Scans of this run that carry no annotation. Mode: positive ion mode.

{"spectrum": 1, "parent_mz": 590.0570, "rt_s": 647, "mzs": [590.0568, 563.3689, 505.3278, 447.2864, 409.2624, 389.2458, 313.1938, 233.1720, 175.1309, 117.0892], "intensities": [1000, 25, 24, 28, 16, 27, 13, 11, 18, 26]}

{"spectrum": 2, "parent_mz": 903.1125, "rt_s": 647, "mzs": [903.1119, 874.0903, 873.5892, 737.4913, 679.4496, 621.4103, 563.3690, 505.3282, 447.2859, 175.1309], "intensities": [1000, 30, 32, 27, 32, 31, 30, 27, 24, 23]}

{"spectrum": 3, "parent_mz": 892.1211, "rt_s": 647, "mzs": [795.5324, 737.4923, 679.4514, 621.4101, 563.3689, 505.3279, 447.2872, 389.2455, 175.1308, 117.0897], "intensities": [655, 824, 978, 990, 950, 1000, 941, 798, 830, 949]}

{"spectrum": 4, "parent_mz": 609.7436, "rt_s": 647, "mzs": [609.7390, 563.3701, 505.3293, 467.3029, 447.2867, 438.2831, 409.2609, 389.2448, 175.1302, 117.0896], "intensities": [1000, 33, 37, 14, 37, 18, 15, 31, 14, 15]}

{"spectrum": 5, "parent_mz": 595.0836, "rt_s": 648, "mzs": [563.3694, 505.3277, 447.2873, 389.2456, 175.1304, 157.1203, 137.1048, 117.0892, 115.0735, 108.0847], "intensities": [514, 619, 700, 581, 680, 432, 524, 763, 370, 1000]}

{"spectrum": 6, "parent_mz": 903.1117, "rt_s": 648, "mzs": [903.1108, 795.5319, 737.4915, 679.4501, 621.4090, 563.3688, 505.3282, 447.2869, 389.2454, 117.0895], "intensities": [1000, 19, 25, 28, 29, 25, 22, 21, 15, 16]}

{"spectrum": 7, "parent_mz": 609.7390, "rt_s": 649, "mzs": [609.7374, 563.3683, 505.3267, 467.3005, 447.2871, 438.2802, 409.2624, 389.2467, 380.2421, 117.0897], "intensities": [1000, 23, 26, 14, 31, 14, 15, 22, 11, 11]}

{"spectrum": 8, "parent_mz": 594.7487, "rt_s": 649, "mzs": [563.3682, 505.3274, 447.2874, 389.2452, 233.1715, 175.1303, 157.1200, 137.1052, 117.0895, 108.0848], "intensities": [496, 621, 755, 637, 404, 668, 588, 489, 850, 1000]}

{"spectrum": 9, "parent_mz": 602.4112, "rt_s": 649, "mzs": [563.3672, 505.3276, 496.3222, 467.3009, 447.2865, 438.2817, 409.2613, 389.2455, 380.2403, 117.0896], "intensities": [436, 663, 452, 705, 1000, 909, 825, 838, 752, 439]}

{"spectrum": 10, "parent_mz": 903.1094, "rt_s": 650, "mzs": [903.1094, 795.5305, 737.4891, 679.4489, 621.4080, 563.3674, 505.3262, 447.2857, 389.2442, 117.0893], "intensities": [1000, 17, 22, 23, 23, 19, 18, 16, 12, 13]}

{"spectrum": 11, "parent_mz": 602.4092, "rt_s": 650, "mzs": [563.3673, 505.3261, 496.3215, 467.3018, 447.2859, 438.2807, 409.2602, 389.2447, 380.2400, 117.0894], "intensities": [411, 610, 400, 617, 1000, 735, 816, 771, 667, 383]}

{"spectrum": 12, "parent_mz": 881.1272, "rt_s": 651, "mzs": [233.1708, 175.1301, 166.1251, 157.1196, 137.1045, 117.0893, 115.0737, 108.0845, 99.0797, 87.0437], "intensities": [505, 923, 248, 411, 413, 1000, 438, 799, 243, 224]}

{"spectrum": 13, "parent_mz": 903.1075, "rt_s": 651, "mzs": [903.1079, 853.5695, 795.5286, 737.4886, 679.4473, 621.4072, 563.3659, 505.3253, 447.2841, 117.0890], "intensities": [1000, 12, 17, 21, 21, 21, 19, 17, 15, 13]}

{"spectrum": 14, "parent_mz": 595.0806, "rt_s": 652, "mzs": [563.3665, 505.3260, 447.2852, 389.2439, 175.1297, 157.1193, 137.1046, 117.0892, 108.0845, 87.0435], "intensities": [571, 711, 851, 628, 772, 559, 495, 817, 1000, 457]}

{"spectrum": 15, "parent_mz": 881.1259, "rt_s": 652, "mzs": [233.1703, 175.1299, 166.1248, 157.1194, 137.1044, 117.0891, 115.0734, 108.0844, 99.0793, 87.0433], "intensities": [512, 963, 252, 434, 406, 1000, 460, 798, 250, 211]}

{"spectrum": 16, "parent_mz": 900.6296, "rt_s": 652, "mzs": [853.5695, 795.5295, 737.4879, 679.4478, 621.4071, 563.3661, 505.3261, 447.2851, 175.1294, 117.0891], "intensities": [547, 753, 989, 1000, 988, 868, 756, 705, 570, 640]}

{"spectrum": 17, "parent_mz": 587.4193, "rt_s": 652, "mzs": [233.1703, 175.1302, 157.1190, 117.0890, 115.0737, 108.0845, 99.0793, 87.0434, 79.0641, 59.0514], "intensities": [185, 531, 266, 1000, 328, 211, 351, 368, 87, 108]}

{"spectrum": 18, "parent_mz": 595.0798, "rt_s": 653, "mzs": [563.3650, 505.3247, 447.2833, 389.2433, 175.1292, 157.1190, 137.1044, 117.0890, 108.0840, 87.0432], "intensities": [575, 681, 792, 636, 711, 572, 512, 922, 1000, 495]}

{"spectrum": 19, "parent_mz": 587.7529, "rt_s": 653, "mzs": [233.1704, 175.1296, 157.1189, 117.0891, 115.0735, 108.0843, 99.0797, 87.0431, 79.0640, 59.0521], "intensities": [252, 603, 323, 1000, 410, 217, 401, 426, 141, 125]}

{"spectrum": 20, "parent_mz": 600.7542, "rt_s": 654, "mzs": [563.3660, 505.3243, 496.3204, 467.2991, 447.2848, 438.2792, 409.2589, 389.2438, 380.2387, 351.2183], "intensities": [428, 642, 436, 672, 1000, 934, 911, 831, 668, 449]}

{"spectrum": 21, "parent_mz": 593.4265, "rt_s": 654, "mzs": [563.3663, 505.3245, 447.2847, 389.2427, 175.1297, 157.1193, 117.0891, 115.0736, 108.0842, 87.0436], "intensities": [549, 642, 765, 608, 685, 511, 831, 486, 1000, 409]}

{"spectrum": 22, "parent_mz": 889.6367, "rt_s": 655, "mzs": [795.5276, 737.4879, 679.4465, 621.4060, 563.3655, 505.3247, 447.2843, 389.2433, 175.1295, 117.0889], "intensities": [713, 888, 1000, 981, 942, 925, 943, 748, 667, 765]}

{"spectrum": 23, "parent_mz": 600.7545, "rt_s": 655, "mzs": [563.3666, 505.3246, 496.3187, 467.2984, 447.2838, 438.2789, 409.2589, 389.2430, 380.2384, 117.0889], "intensities": [446, 629, 454, 623, 1000, 787, 850, 831, 672, 409]}

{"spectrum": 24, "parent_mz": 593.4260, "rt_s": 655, "mzs": [563.3647, 505.3250, 447.2845, 389.2429, 175.1295, 157.1190, 137.1041, 117.0887, 115.0737, 108.0842], "intensities": [521, 661, 734, 618, 595, 445, 429, 704, 417, 1000]}

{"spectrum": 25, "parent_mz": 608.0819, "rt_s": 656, "mzs": [563.3645, 505.3254, 467.2999, 447.2840, 438.2787, 409.2597, 389.2431, 380.2378, 175.1288, 117.0891], "intensities": [786, 886, 503, 1000, 569, 519, 820, 458, 360, 450]}

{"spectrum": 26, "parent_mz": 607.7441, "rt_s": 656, "mzs": [563.3613, 505.3213, 496.3179, 467.2959, 447.2819, 438.2752, 409.2577, 389.2404, 380.2375, 117.0881], "intensities": [836, 842, 351, 552, 991, 687, 669, 1000, 503, 476]}

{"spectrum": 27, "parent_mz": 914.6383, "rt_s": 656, "mzs": [914.6382, 912.0898, 911.5911, 911.0892, 910.5876, 679.4445, 621.4023, 233.1687, 175.1285, 117.0880], "intensities": [370, 443, 857, 1000, 372, 300, 312, 319, 490, 566]}

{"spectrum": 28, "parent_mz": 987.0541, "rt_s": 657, "mzs": [904.6035, 904.1048, 903.6026, 903.1009, 902.5989], "intensities": [77, 243, 566, 1000, 991]}

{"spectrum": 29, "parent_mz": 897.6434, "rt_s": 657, "mzs": [853.5641, 795.5231, 737.4827, 679.4420, 621.4022, 563.3615, 505.3220, 447.2817, 389.2409, 117.0882], "intensities": [524, 729, 924, 1000, 951, 865, 767, 688, 512, 519]}

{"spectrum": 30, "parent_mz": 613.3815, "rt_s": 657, "mzs": [611.0668, 610.7338, 610.3988, 610.0656, 609.7301, 609.3948], "intensities": [63, 198, 627, 1000, 490, 49]}

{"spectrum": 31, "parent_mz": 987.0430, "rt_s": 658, "mzs": [904.5941, 904.0927, 903.5914, 903.0900, 902.5884], "intensities": [80, 243, 562, 993, 1000]}

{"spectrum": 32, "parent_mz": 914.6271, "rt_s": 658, "mzs": [914.6262, 912.0786, 911.5778, 911.0770, 910.5742, 679.4379, 563.3557, 233.1654, 175.1261, 117.0872], "intensities": [343, 373, 875, 1000, 423, 317, 337, 324, 625, 629]}

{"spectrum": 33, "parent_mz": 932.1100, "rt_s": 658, "mzs": [932.1102, 904.0924, 903.5929, 903.0903, 902.5887, 737.4772, 679.4346, 621.3977, 505.3156, 117.0872], "intensities": [1000, 41, 109, 183, 184, 35, 39, 36, 31, 36]}

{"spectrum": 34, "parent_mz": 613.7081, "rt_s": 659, "mzs": [611.3931, 611.0621, 610.7262, 610.3926, 610.0565, 609.7235, 563.3574, 447.2771, 117.0875, 108.0821], "intensities": [47, 125, 489, 1000, 538, 91, 54, 51, 60, 46]}

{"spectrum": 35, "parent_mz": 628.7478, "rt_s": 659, "mzs": [621.3951, 609.7215, 609.3901, 563.3536, 505.3167, 467.2911, 447.2752, 438.2704, 389.2345, 117.0863], "intensities": [1000, 558, 563, 863, 884, 504, 929, 445, 873, 675]}

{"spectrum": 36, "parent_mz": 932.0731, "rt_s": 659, "mzs": [932.0734, 903.5568, 903.0554, 902.5543, 795.4832, 737.4455, 679.4073, 621.3715, 563.3326, 505.2959], "intensities": [1000, 29, 57, 59, 25, 29, 30, 30, 25, 24]}

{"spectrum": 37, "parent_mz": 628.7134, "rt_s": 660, "mzs": [628.7113, 621.3704, 563.3339, 505.2972, 467.2744, 447.2581, 438.2526, 409.2360, 389.2212, 380.2173], "intensities": [1000, 31, 25, 32, 15, 35, 18, 22, 29, 16]}

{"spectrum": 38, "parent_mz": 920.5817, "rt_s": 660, "mzs": [795.4822, 737.4462, 679.4088, 621.3711, 563.3339, 505.2964, 447.2582, 389.2216, 175.1196, 117.0825], "intensities": [763, 911, 992, 944, 893, 875, 1000, 767, 834, 897]}

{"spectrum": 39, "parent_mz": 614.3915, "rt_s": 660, "mzs": [563.3329, 505.2944, 447.2581, 389.2224, 233.1567, 175.1190, 157.1102, 137.0964, 117.0821, 108.0776], "intensities": [696, 812, 849, 542, 518, 774, 540, 618, 898, 1000]}

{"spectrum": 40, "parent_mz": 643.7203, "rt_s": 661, "mzs": [643.7197, 621.3656, 563.3326, 505.2932, 447.2588, 438.2533, 409.2358, 389.2195, 313.1723, 117.0833], "intensities": [1000, 36, 41, 40, 46, 23, 24, 38, 20, 29]}

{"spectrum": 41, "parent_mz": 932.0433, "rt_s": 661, "mzs": [932.0437, 853.4922, 795.4562, 737.4222, 679.3862, 621.3503, 563.3156, 505.2804, 447.2444, 117.0783], "intensities": [1000, 14, 20, 25, 26, 23, 20, 17, 17, 14]}

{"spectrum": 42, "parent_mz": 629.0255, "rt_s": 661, "mzs": [629.0253, 621.3524, 563.3148, 505.2804, 467.2591, 447.2446, 438.2401, 409.2226, 389.2089, 380.2040], "intensities": [1000, 22, 21, 23, 17, 23, 17, 17, 17, 11]}

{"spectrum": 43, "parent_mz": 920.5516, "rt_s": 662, "mzs": [795.4573, 737.4217, 679.3866, 621.3507, 563.3158, 505.2801, 447.2443, 389.2090, 175.1140, 117.0786], "intensities": [744, 920, 1000, 958, 897, 897, 946, 724, 778, 923]}

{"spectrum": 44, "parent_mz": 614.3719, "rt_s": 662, "mzs": [563.3157, 505.2794, 447.2432, 389.2077, 233.1489, 175.1140, 157.1048, 137.0921, 117.0788, 108.0742], "intensities": [590, 688, 693, 614, 411, 697, 473, 514, 811, 1000]}

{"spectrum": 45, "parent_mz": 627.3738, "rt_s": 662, "mzs": [621.3511, 563.3146, 505.2810, 467.2574, 447.2443, 438.2404, 409.2229, 389.2092, 380.2059, 117.0790], "intensities": [1000, 900, 828, 632, 998, 714, 654, 851, 479, 436]}

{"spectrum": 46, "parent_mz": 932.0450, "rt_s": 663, "mzs": [932.0453, 853.4941, 795.4584, 737.4230, 679.3876, 621.3517, 563.3162, 505.2805, 447.2452, 117.0787], "intensities": [1000, 13, 16, 20, 20, 19, 17, 14, 13, 13]}

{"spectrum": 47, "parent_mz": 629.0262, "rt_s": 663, "mzs": [629.0262, 621.3527, 563.3163, 505.2809, 467.2580, 447.2453, 438.2409, 409.2234, 389.2103, 380.2057], "intensities": [1000, 25, 22, 21, 15, 26, 16, 16, 19, 14]}

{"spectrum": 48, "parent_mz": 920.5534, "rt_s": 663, "mzs": [795.4586, 737.4232, 679.3876, 621.3521, 563.3163, 505.2806, 447.2450, 389.2097, 175.1143, 117.0788], "intensities": [774, 919, 1000, 953, 881, 868, 874, 701, 742, 811]}

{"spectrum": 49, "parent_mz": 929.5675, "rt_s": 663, "mzs": [853.4948, 795.4586, 737.4234, 679.3876, 621.3517, 563.3167, 505.2816, 447.2455, 175.1143, 117.0786], "intensities": [616, 801, 998, 1000, 865, 790, 666, 613, 562, 656]}

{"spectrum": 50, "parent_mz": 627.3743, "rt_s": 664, "mzs": [621.3521, 563.3160, 505.2809, 496.2777, 467.2575, 447.2459, 438.2410, 409.2234, 389.2094, 380.2048], "intensities": [912, 801, 811, 400, 565, 1000, 740, 741, 683, 410]}

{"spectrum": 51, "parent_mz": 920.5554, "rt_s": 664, "mzs": [795.4601, 737.4241, 679.3884, 621.3531, 563.3171, 505.2816, 447.2463, 389.2102, 175.1145, 117.0789], "intensities": [791, 929, 1000, 958, 894, 858, 911, 701, 675, 828]}

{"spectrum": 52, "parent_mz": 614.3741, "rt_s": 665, "mzs": [563.3175, 505.2821, 447.2459, 389.2099, 233.1500, 175.1146, 157.1058, 137.0925, 117.0787, 108.0748], "intensities": [493, 594, 685, 533, 371, 610, 569, 483, 783, 1000]}

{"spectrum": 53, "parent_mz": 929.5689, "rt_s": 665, "mzs": [853.4962, 795.4598, 737.4240, 679.3879, 621.3528, 563.3171, 505.2812, 447.2462, 175.1146, 117.0788], "intensities": [599, 772, 940, 1000, 845, 730, 643, 606, 492, 638]}

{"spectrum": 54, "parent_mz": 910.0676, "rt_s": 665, "mzs": [233.1501, 175.1145, 166.1099, 157.1055, 137.0923, 117.0788, 115.0636, 108.0747, 99.0705, 87.0359], "intensities": [532, 921, 255, 412, 390, 1000, 409, 753, 242, 189]}

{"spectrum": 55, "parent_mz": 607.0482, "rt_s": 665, "mzs": [233.1505, 175.1143, 157.1056, 118.0817, 117.0789, 115.0633, 108.0743, 99.0708, 87.0355, 59.0466], "intensities": [259, 516, 305, 111, 1000, 408, 268, 336, 391, 136]}

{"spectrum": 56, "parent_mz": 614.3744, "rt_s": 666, "mzs": [563.3178, 505.2822, 447.2461, 389.2098, 175.1143, 157.1061, 137.0925, 117.0789, 108.0749, 87.0360], "intensities": [483, 636, 686, 560, 563, 476, 447, 772, 1000, 401]}

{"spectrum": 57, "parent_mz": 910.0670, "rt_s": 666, "mzs": [233.1499, 175.1145, 166.1106, 157.1062, 137.0926, 117.0788, 115.0636, 108.0749, 99.0708, 87.0358], "intensities": [530, 949, 245, 398, 396, 1000, 470, 793, 260, 181]}

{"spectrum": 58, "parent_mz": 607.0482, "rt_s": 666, "mzs": [233.1503, 175.1142, 157.1062, 137.0929, 117.0791, 115.0638, 108.0750, 101.0862, 99.0707, 87.0361], "intensities": [256, 625, 317, 81, 1000, 398, 231, 87, 368, 356]}

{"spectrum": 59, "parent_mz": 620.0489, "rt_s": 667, "mzs": [505.2818, 496.2778, 467.2604, 447.2456, 438.7438, 438.2423, 409.7250, 409.2241, 389.2097, 380.2063], "intensities": [583, 583, 814, 904, 466, 1000, 456, 959, 753, 726]}

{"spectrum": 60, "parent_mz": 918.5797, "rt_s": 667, "mzs": [795.4604, 737.4244, 679.3889, 621.3535, 563.3173, 505.2815, 447.2458, 389.2101, 175.1145, 117.0789], "intensities": [771, 949, 1000, 953, 878, 866, 873, 675, 691, 748]}

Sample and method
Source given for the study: food fermentation metagenome
Instrument: maXis
Preparation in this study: Standard ethanol extraction; C18 reversed-phase UHPLC, Bruker maXis Impact QTOF, positive polarity LC-MS/MS.
Run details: method: C18 RP-UHPLC, positive polarity, maXis Impact; extract: ethanol; food category: Yeast; material: European Ale Yeast
Data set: GFOP - Food - Plate18 fermentedLQ
